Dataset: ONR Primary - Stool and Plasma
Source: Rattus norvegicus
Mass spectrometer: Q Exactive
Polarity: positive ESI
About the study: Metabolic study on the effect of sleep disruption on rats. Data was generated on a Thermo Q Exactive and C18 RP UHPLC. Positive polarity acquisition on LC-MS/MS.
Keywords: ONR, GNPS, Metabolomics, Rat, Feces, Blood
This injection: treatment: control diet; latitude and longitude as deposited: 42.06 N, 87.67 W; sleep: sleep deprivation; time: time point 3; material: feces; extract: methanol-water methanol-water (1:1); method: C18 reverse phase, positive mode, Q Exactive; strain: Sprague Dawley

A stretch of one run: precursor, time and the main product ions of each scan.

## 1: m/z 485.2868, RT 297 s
69.0705 5
76.0743 4
93.0707 6
95.0861 6
99.0513 5
107.0861 5
119.0857 7
142.8852 6
236.9000 7
251.1803 11
467.2781 16
485.2849 100

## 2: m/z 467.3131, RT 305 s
61.9318 5
83.9441 5
84.0803 6
95.0859 9
106.0178 6
109.1016 10
119.0858 10
121.1014 11
135.1170 10
312.1935 6
347.1257 6
381.1848 6
449.2740 6
467.3139 100

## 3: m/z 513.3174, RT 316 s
61.7840 30
65.4127 36
73.2895 29
96.2740 35
112.8096 41
115.6324 34
141.5163 34
170.5527 41
270.3956 38
345.2396 100
429.2979 62

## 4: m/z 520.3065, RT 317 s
270.0272 3
454.7231 3
501.3553 8
520.3067 100

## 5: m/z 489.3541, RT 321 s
51.9209 46
56.9239 49
75.0269 86
86.0970 100
95.0863 86
107.0856 72
109.1016 73
121.1013 67
135.1172 72
145.1006 58
153.9348 59
192.0741 62
325.7090 73
395.8153 73
464.5383 64
471.3123 66

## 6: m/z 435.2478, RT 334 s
93.0703 11
95.0861 6
107.0863 7
109.1011 7
193.8566 6
201.1650 6
224.8140 5
248.1665 5
435.2480 100

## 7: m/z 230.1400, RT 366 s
148.0870 19
230.1400 100

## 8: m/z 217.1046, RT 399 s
80.9486 12
81.0706 8
109.1010 7
121.1017 12
147.1172 7
157.0266 15
161.1323 8
217.1048 100

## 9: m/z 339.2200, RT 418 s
56.9657 8
66.8999 5
189.0742 8
321.2116 34
339.2211 100

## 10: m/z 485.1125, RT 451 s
54.9984 2
106.8494 2
388.2918 2
485.1127 100

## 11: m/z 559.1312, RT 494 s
71.0084 4
150.0112 5
212.8712 5
477.3116 6
559.1314 100

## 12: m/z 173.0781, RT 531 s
149.9406 11
173.0788 100

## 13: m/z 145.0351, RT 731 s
84.9603 15
97.0080 8
102.9706 4
121.9664 14
122.0194 100
145.0352 4
